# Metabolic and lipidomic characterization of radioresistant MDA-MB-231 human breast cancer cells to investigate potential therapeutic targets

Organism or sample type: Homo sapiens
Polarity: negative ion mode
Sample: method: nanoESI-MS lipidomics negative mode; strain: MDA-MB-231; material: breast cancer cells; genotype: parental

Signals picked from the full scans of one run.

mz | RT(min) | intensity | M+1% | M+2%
510.1 | 0.43 | 3.1e3 | - | -
508.5 | 0.43 | 3.0e3 | - | -
791.5 | 0.43 | 2.7e3 | - | -
792.5 | 0.43 | 2.4e3 | 49 | -
639.0 | 0.43 | 2.2e3 | - | -
748.8 | 0.43 | 4.0e3 | - | -
833.7 | 0.43 | 3.9e3 | 56 | -
1040.5 | 0.43 | 3.0e3 | - | -
640.1 | 0.43 | 2.7e3 | - | -
1063.2 | 0.43 | 2.4e3 | - | -
777.5 | 0.43 | 2.2e3 | - | -
835.6 | 0.43 | 5.3e3 | - | -
567.2 | 0.43 | 4.3e3 | - | -
889.6 | 0.43 | 3.3e3 | 52 | -
626.2 | 0.43 | 3.0e3 | - | -
775.5 | 0.43 | 2.8e3 | - | -
640.1 | 0.43 | 2.8e3 | - | -
614.1 | 0.44 | 3.5e3 | - | -
1066.1 | 0.44 | 3.4e3 | - | -
758.9 | 0.44 | 3.2e3 | - | -
1038.8 | 0.44 | 2.6e3 | - | -
838.6 | 0.44 | 2.2e3 | - | -
821.5 | 0.44 | 2.1e3 | - | -
638.4 | 0.44 | 2.1e3 | - | -
616.1 | 0.44 | 5.1e3 | - | -
607.8 | 0.44 | 3.6e3 | - | -
630.8 | 0.44 | 2.7e3 | - | -
766.6 | 0.44 | 2.4e3 | - | -
749.6 | 0.44 | 2.3e3 | - | -
716.7 | 0.44 | 2.2e3 | - | -
720.6 | 0.44 | 2.1e3 | - | -
649.3 | 0.44 | 2.1e3 | - | -
757.8 | 0.44 | 3.2e3 | - | -
624.1 | 0.44 | 2.5e3 | - | -
509.1 | 0.44 | 5.2e3 | - | -
888.5 | 0.44 | 3.5e3 | - | -
552.1 | 0.44 | 3.4e3 | 57 | -
783.9 | 0.44 | 3.3e3 | - | -
600.1 | 0.44 | 2.9e3 | - | -
746.6 | 0.44 | 2.8e3 | - | -
632.6 | 0.44 | 2.4e3 | - | -
1029.7 | 0.44 | 2.2e3 | - | -
559.0 | 0.44 | 5.4e3 | - | -
576.1 | 0.44 | 4.1e3 | - | -
613.0 | 0.44 | 3.7e3 | - | -
560.0 | 0.44 | 3.6e3 | - | -
580.3 | 0.44 | 3.6e3 | - | -
510.2 | 0.44 | 3.5e3 | - | -
577.3 | 0.44 | 3.3e3 | - | -
540.1 | 0.44 | 3.1e3 | - | -
835.0 | 0.44 | 2.9e3 | - | -
569.2 | 0.44 | 2.7e3 | - | -
567.5 | 0.45 | 4.0e3 | - | -
589.0 | 0.45 | 3.6e3 | - | -
805.7 | 0.45 | 3.3e3 | - | -
624.2 | 0.45 | 3.0e3 | - | -
1065.7 | 0.45 | 2.7e3 | - | -
774.4 | 0.45 | 2.6e3 | - | -
837.7 | 0.45 | 2.6e3 | - | -
560.0 | 0.45 | 5.0e3 | - | -
861.6 | 0.45 | 3.9e3 | - | -
510.8 | 0.45 | 3.7e3 | - | -
776.5 | 0.45 | 3.2e3 | - | -
809.3 | 0.45 | 2.9e3 | - | -
1062.3 | 0.45 | 2.1e3 | - | -
568.2 | 0.45 | 5.4e3 | - | -
609.2 | 0.45 | 5.4e3 | - | -
719.6 | 0.45 | 3.6e3 | - | -
581.9 | 0.45 | 3.0e3 | - | -
1013.0 | 0.45 | 2.0e3 | 69 | -
612.0 | 0.45 | 5.0e3 | - | -
883.5 | 0.45 | 3.1e3 | - | -
845.6 | 0.45 | 2.6e3 | - | -
1087.4 | 0.45 | 2.5e3 | - | -
630.3 | 0.45 | 2.3e3 | - | -
833.3 | 0.45 | 2.2e3 | - | -
790.4 | 0.46 | 4.2e3 | - | -
808.7 | 0.46 | 4.0e3 | 70 | -
863.4 | 0.46 | 3.7e3 | - | -
807.1 | 0.46 | 3.5e3 | - | -
616.6 | 0.46 | 3.2e3 | - | -
1038.2 | 0.46 | 2.3e3 | - | -
803.5 | 0.46 | 2.2e3 | - | -
606.7 | 0.46 | 4.2e3 | - | -
718.6 | 0.46 | 3.8e3 | - | -
577.1 | 0.46 | 3.0e3 | - | -
846.5 | 0.46 | 3.0e3 | - | -
1041.7 | 0.46 | 2.4e3 | - | -
1063.5 | 0.46 | 2.2e3 | - | -
511.1 | 0.46 | 4.7e3 | - | -
566.9 | 0.46 | 3.3e3 | - | -
804.6 | 0.46 | 2.8e3 | - | -
648.4 | 0.46 | 2.2e3 | - | -
623.2 | 0.46 | 2.1e3 | - | -
483.2 | 0.46 | 2.1e3 | - | -
775.6 | 0.47 | 3.4e3 | - | -
636.0 | 0.47 | 2.1e3 | - | -
539.1 | 0.47 | 4.9e3 | 57 | -
538.7 | 0.47 | 4.3e3 | - | -
807.2 | 0.47 | 3.9e3 | - | -
618.2 | 0.47 | 2.9e3 | - | -
1066.8 | 0.47 | 2.4e3 | - | -
620.1 | 0.47 | 2.3e3 | - | -
766.7 | 0.47 | 2.1e3 | - | -
558.1 | 0.47 | 4.3e3 | - | -
590.8 | 0.47 | 3.2e3 | - | -
615.0 | 0.47 | 2.9e3 | - | -
812.4 | 0.47 | 2.8e3 | - | -
883.6 | 0.47 | 2.4e3 | 58 | -
622.1 | 0.47 | 2.3e3 | - | -
549.2 | 0.47 | 2.3e3 | - | -
600.4 | 0.47 | 2.2e3 | - | -
594.9 | 0.47 | 4.7e3 | - | -
576.0 | 0.47 | 3.9e3 | - | -
777.5 | 0.47 | 2.3e3 | - | -
614.4 | 0.47 | 2.2e3 | - | -
1034.7 | 0.47 | 2.1e3 | - | -
807.7 | 0.48 | 5.6e3 | - | -
595.1 | 0.48 | 5.3e3 | - | -
758.1 | 0.48 | 4.5e3 | - | -
569.2 | 0.48 | 3.0e3 | 47 | -
889.6 | 0.48 | 3.0e3 | - | -
600.0 | 0.48 | 2.7e3 | - | -
608.4 | 0.48 | 5.5e3 | - | -
719.6 | 0.48 | 3.7e3 | 53 | -
758.6 | 0.48 | 3.7e3 | - | -
805.7 | 0.48 | 3.1e3 | - | -
834.4 | 0.48 | 2.8e3 | - | -
1058.5 | 0.48 | 2.3e3 | - | -
626.0 | 0.48 | 2.2e3 | - | -
614.6 | 0.48 | 2.2e3 | - | -
1064.4 | 0.48 | 2.5e3 | 93 | -
864.9 | 0.48 | 2.4e3 | - | -
1070.2 | 0.48 | 2.2e3 | - | -
605.8 | 0.48 | 2.1e3 | - | -
616.2 | 0.48 | 4.9e3 | - | -
559.9 | 0.48 | 3.8e3 | - | -
888.7 | 0.48 | 3.2e3 | - | -
632.5 | 0.48 | 2.9e3 | - | -
533.1 | 0.48 | 2.7e3 | - | -
872.5 | 0.48 | 2.2e3 | 63 | -
775.9 | 0.48 | 2.1e3 | - | -
889.0 | 0.49 | 2.8e3 | - | -
804.4 | 0.49 | 2.2e3 | - | -
793.4 | 0.49 | 2.1e3 | - | -
818.4 | 0.49 | 5.1e3 | 75 | -
611.1 | 0.49 | 5.0e3 | - | -
836.5 | 0.49 | 3.7e3 | 51 | -
759.0 | 0.49 | 3.5e3 | - | -
567.7 | 0.49 | 3.3e3 | - | -
718.6 | 0.49 | 3.2e3 | - | -
614.8 | 0.49 | 2.4e3 | - | -
745.6 | 0.49 | 2.2e3 | - | -
862.6 | 0.49 | 2.1e3 | - | -
582.8 | 0.49 | 5.4e3 | - | -
509.2 | 0.49 | 5.2e3 | - | -
607.0 | 0.49 | 4.6e3 | - | -
785.2 | 0.49 | 4.2e3 | - | -
578.9 | 0.49 | 3.1e3 | - | -
634.3 | 0.49 | 2.5e3 | - | -
619.1 | 0.49 | 2.3e3 | - | -
838.4 | 0.49 | 2.1e3 | - | -
750.6 | 0.49 | 3.1e3 | - | -
806.5 | 0.49 | 2.8e3 | - | -
1041.5 | 0.49 | 2.3e3 | - | -
1040.8 | 0.49 | 2.2e3 | - | -
642.1 | 0.49 | 2.2e3 | - | -
837.4 | 0.49 | 2.1e3 | - | -
569.2 | 0.49 | 2.6e3 | 51 | -
599.3 | 0.49 | 2.4e3 | - | -
831.4 | 0.49 | 2.4e3 | - | -
764.3 | 0.49 | 2.3e3 | - | -
574.0 | 0.49 | 2.2e3 | - | -
784.3 | 0.50 | 3.8e3 | - | -
809.6 | 0.50 | 3.4e3 | - | -
589.3 | 0.50 | 3.3e3 | - | -
819.0 | 0.50 | 2.2e3 | - | -
609.4 | 0.50 | 4.6e3 | - | -
557.3 | 0.50 | 3.6e3 | - | -
805.6 | 0.50 | 3.0e3 | - | -
1066.1 | 0.50 | 2.7e3 | - | -
532.9 | 0.50 | 2.2e3 | - | -
1062.7 | 0.50 | 2.2e3 | - | -
749.6 | 0.50 | 2.2e3 | - | -
588.1 | 0.50 | 4.8e3 | - | -
759.3 | 0.50 | 4.5e3 | - | -
511.4 | 0.50 | 3.3e3 | - | -
591.4 | 0.50 | 2.9e3 | - | -
512.1 | 0.50 | 2.7e3 | - | -
716.6 | 0.50 | 2.2e3 | - | -
556.7 | 0.50 | 3.7e3 | - | -
777.6 | 0.50 | 2.5e3 | - | -
774.5 | 0.50 | 2.4e3 | - | -
598.5 | 0.50 | 2.3e3 | - | -
623.2 | 0.50 | 2.2e3 | - | -
1060.7 | 0.50 | 2.1e3 | 95 | -
596.5 | 0.50 | 5.3e3 | - | -
539.2 | 0.50 | 5.1e3 | - | -
582.2 | 0.50 | 4.4e3 | - | -
792.4 | 0.50 | 2.6e3 | - | -
579.5 | 0.50 | 2.5e3 | - | -
746.6 | 0.50 | 2.5e3 | - | -
844.5 | 0.50 | 2.3e3 | 81 | -
1068.7 | 0.50 | 2.2e3 | 84 | -
484.3 | 0.50 | 2.1e3 | - | -
592.1 | 0.51 | 4.9e3 | - | -
785.0 | 0.51 | 4.3e3 | - | -
861.6 | 0.51 | 4.2e3 | 58 | -
718.5 | 0.51 | 4.1e3 | - | -
809.2 | 0.51 | 3.6e3 | - | -
597.1 | 0.51 | 3.2e3 | - | -
588.7 | 0.51 | 2.7e3 | - | -
791.4 | 0.51 | 2.7e3 | - | -
1038.7 | 0.51 | 2.5e3 | 82 | -
832.9 | 0.51 | 2.4e3 | - | -
888.3 | 0.51 | 2.3e3 | - | -
483.1 | 0.51 | 2.3e3 | - | -
820.5 | 0.51 | 2.3e3 | - | -
721.6 | 0.51 | 2.2e3 | - | -
1063.9 | 0.51 | 2.1e3 | - | -
611.1 | 0.51 | 5.1e3 | - | -
581.2 | 0.51 | 2.9e3 | - | -
575.2 | 0.51 | 2.1e3 | - | -
844.7 | 0.51 | 2.1e3 | - | -
808.8 | 0.51 | 4.5e3 | - | -
590.3 | 0.51 | 4.5e3 | - | -
818.4 | 0.51 | 3.9e3 | 50 | -
597.0 | 0.51 | 3.3e3 | - | -
834.4 | 0.51 | 3.0e3 | - | -
833.8 | 0.51 | 2.3e3 | - | -
616.0 | 0.51 | 5.3e3 | - | -
539.4 | 0.51 | 4.0e3 | - | -
885.1 | 0.51 | 3.3e3 | - | -
600.1 | 0.51 | 3.1e3 | - | -
551.2 | 0.51 | 3.0e3 | - | -
861.3 | 0.51 | 2.9e3 | 84 | -
765.4 | 0.51 | 2.2e3 | - | -
1012.5 | 0.51 | 2.1e3 | - | -
789.3 | 0.52 | 4.8e3 | - | -
558.3 | 0.52 | 4.3e3 | - | -
807.0 | 0.52 | 3.4e3 | - | -
748.0 | 0.52 | 3.3e3 | - | -
598.2 | 0.52 | 3.2e3 | - | -
509.9 | 0.52 | 2.9e3 | - | -
580.0 | 0.52 | 2.7e3 | - | -
1037.4 | 0.52 | 2.2e3 | - | -
578.1 | 0.52 | 5.3e3 | - | -
836.1 | 0.52 | 3.2e3 | - | -
637.8 | 0.52 | 2.5e3 | - | -
812.6 | 0.52 | 2.5e3 | - | -
1014.6 | 0.52 | 2.4e3 | 64 | -
580.6 | 0.52 | 2.8e3 | - | -
1039.0 | 0.52 | 2.3e3 | - | -
1039.4 | 0.52 | 2.2e3 | - | -
1055.1 | 0.52 | 2.1e3 | - | -
511.1 | 0.52 | 4.7e3 | 42 | -
606.4 | 0.52 | 2.8e3 | - | -
1040.7 | 0.52 | 2.7e3 | - | -
1065.3 | 0.52 | 2.6e3 | - | -
568.3 | 0.52 | 4.9e3 | - | -
593.2 | 0.52 | 3.3e3 | - | -
819.4 | 0.52 | 3.0e3 | 76 | -
575.6 | 0.52 | 2.4e3 | - | -
550.7 | 0.52 | 2.4e3 | - | -
1087.8 | 0.52 | 2.2e3 | - | -
613.2 | 0.53 | 4.1e3 | - | -
836.5 | 0.53 | 3.8e3 | - | -
540.3 | 0.53 | 3.2e3 | - | -
844.4 | 0.53 | 2.8e3 | - | -
600.3 | 0.53 | 2.6e3 | - | -
533.8 | 0.53 | 2.4e3 | - | -
623.4 | 0.53 | 2.0e3 | - | -
557.0 | 0.53 | 4.1e3 | - | -
864.6 | 0.53 | 3.4e3 | - | -
597.1 | 0.53 | 3.1e3 | - | -
776.6 | 0.53 | 2.7e3 | - | -
581.3 | 0.53 | 2.5e3 | - | -
508.3 | 0.53 | 2.4e3 | - | -
553.0 | 0.53 | 2.2e3 | - | -
621.3 | 0.53 | 2.1e3 | - | -
579.1 | 0.53 | 3.5e3 | - | -
577.2 | 0.53 | 3.1e3 | - | -
1064.6 | 0.53 | 2.9e3 | 86 | -
1066.4 | 0.53 | 2.7e3 | - | -
557.9 | 0.53 | 2.7e3 | - | -
507.1 | 0.53 | 2.6e3 | - | -
861.9 | 0.53 | 2.4e3 | - | -
1064.9 | 0.53 | 2.2e3 | - | -
744.6 | 0.53 | 2.1e3 | - | -
578.1 | 0.53 | 5.2e3 | 51 | -
748.6 | 0.53 | 4.8e3 | - | -
582.7 | 0.53 | 4.7e3 | - | -
718.6 | 0.53 | 4.1e3 | 56 | -
758.1 | 0.53 | 4.0e3 | 73 | -
591.8 | 0.53 | 3.4e3 | - | -
613.7 | 0.53 | 3.2e3 | - | -
1037.9 | 0.53 | 2.4e3 | 92 | -
639.3 | 0.53 | 2.1e3 | - | -
747.2 | 0.53 | 4.0e3 | - | -
550.2 | 0.53 | 3.8e3 | - | -
618.1 | 0.53 | 3.6e3 | - | -
552.1 | 0.53 | 3.4e3 | - | -
580.7 | 0.53 | 2.6e3 | - | -
774.6 | 0.53 | 2.6e3 | - | -
719.6 | 0.53 | 2.6e3 | - | -
783.5 | 0.53 | 2.1e3 | - | -
785.2 | 0.54 | 5.1e3 | - | -
538.8 | 0.54 | 3.9e3 | - | -
580.1 | 0.54 | 3.7e3 | - | -
591.1 | 0.54 | 3.4e3 | - | -
889.7 | 0.54 | 3.2e3 | - | -
1067.5 | 0.54 | 2.9e3 | - | -
722.6 | 0.54 | 2.7e3 | - | -
509.3 | 0.54 | 4.5e3 | - | -
537.9 | 0.54 | 4.3e3 | - | -
718.6 | 0.54 | 4.1e3 | 56 | -
576.1 | 0.54 | 4.0e3 | - | -
508.5 | 0.54 | 3.7e3 | - | -
810.4 | 0.54 | 3.4e3 | - | -
809.8 | 0.54 | 3.3e3 | - | -
621.0 | 0.54 | 2.6e3 | - | -
812.4 | 0.54 | 2.4e3 | 77 | -
818.4 | 0.54 | 5.3e3 | - | -
790.4 | 0.54 | 4.2e3 | - | -
568.6 | 0.54 | 2.7e3 | - | -
775.6 | 0.54 | 2.7e3 | - | -
568.2 | 0.54 | 4.9e3 | - | -
864.7 | 0.54 | 3.3e3 | - | -
641.1 | 0.54 | 2.5e3 | - | -
634.7 | 0.54 | 2.3e3 | - | -
631.3 | 0.54 | 2.2e3 | - | -
1068.7 | 0.54 | 2.2e3 | - | -
588.5 | 0.55 | 2.9e3 | - | -
549.2 | 0.55 | 2.4e3 | - | -
507.1 | 0.55 | 2.3e3 | - | -
642.1 | 0.55 | 2.3e3 | - | -
602.0 | 0.55 | 2.2e3 | - | -
1036.5 | 0.55 | 2.2e3 | - | -
1086.5 | 0.55 | 2.0e3 | - | -
590.1 | 0.55 | 5.1e3 | - | -
789.8 | 0.55 | 3.8e3 | - | -
607.8 | 0.55 | 3.4e3 | - | -
804.5 | 0.55 | 2.7e3 | - | -
832.4 | 0.55 | 2.7e3 | - | -
775.6 | 0.55 | 2.6e3 | - | -
836.7 | 0.55 | 2.4e3 | - | -
807.1 | 0.55 | 3.3e3 | - | -
1063.5 | 0.55 | 2.4e3 | - | -
640.1 | 0.55 | 2.4e3 | - | -
620.2 | 0.55 | 2.1e3 | - | -
733.5 | 0.55 | 2.1e3 | - | -
807.6 | 0.55 | 5.3e3 | - | -
761.3 | 0.55 | 5.3e3 | - | -
609.9 | 0.55 | 4.8e3 | - | -
613.2 | 0.55 | 4.1e3 | - | -
600.0 | 0.55 | 3.4e3 | - | -
791.4 | 0.55 | 2.5e3 | - | -
792.5 | 0.55 | 2.4e3 | - | -
533.4 | 0.55 | 2.3e3 | - | -
1013.5 | 0.55 | 2.1e3 | - | -
643.9 | 0.55 | 2.1e3 | - | -
576.8 | 0.56 | 3.1e3 | - | -
818.9 | 0.56 | 2.7e3 | - | -
622.1 | 0.56 | 2.6e3 | - | -
883.6 | 0.56 | 2.4e3 | - | -
598.7 | 0.56 | 2.2e3 | - | -
783.2 | 0.56 | 2.1e3 | - | -
864.6 | 0.56 | 3.0e3 | 53 | -
633.0 | 0.56 | 2.9e3 | - | -
746.5 | 0.56 | 2.4e3 | - | -
831.7 | 0.56 | 2.3e3 | - | -
592.1 | 0.56 | 4.5e3 | - | -
511.2 | 0.56 | 4.5e3 | 54 | -
589.1 | 0.56 | 3.6e3 | - | -
606.2 | 0.56 | 2.4e3 | - | -
648.1 | 0.56 | 2.1e3 | - | -
578.3 | 0.56 | 5.3e3 | - | -
588.3 | 0.56 | 4.1e3 | - | -
556.8 | 0.56 | 3.9e3 | - | -
575.6 | 0.56 | 3.5e3 | 48 | -
863.9 | 0.56 | 3.3e3 | - | -
623.3 | 0.56 | 2.6e3 | - | -
591.6 | 0.56 | 2.4e3 | - | -
821.6 | 0.56 | 2.3e3 | - | -
833.1 | 0.56 | 2.1e3 | - | -
633.7 | 0.56 | 2.2e3 | - | -
785.1 | 0.57 | 5.5e3 | - | -
888.7 | 0.57 | 3.5e3 | - | -
540.1 | 0.57 | 3.4e3 | - | -
552.2 | 0.57 | 3.3e3 | - | -
619.2 | 0.57 | 2.4e3 | - | -
626.2 | 0.57 | 3.0e3 | - | -
588.8 | 0.57 | 2.9e3 | - | -
861.8 | 0.57 | 2.7e3 | - | -
722.7 | 0.57 | 2.4e3 | - | -
534.2 | 0.57 | 4.1e3 | - | -
550.0 | 0.57 | 3.9e3 | - | -
576.3 | 0.57 | 3.0e3 | - | -
886.3 | 0.57 | 2.5e3 | - | -
1037.5 | 0.57 | 2.2e3 | - | -
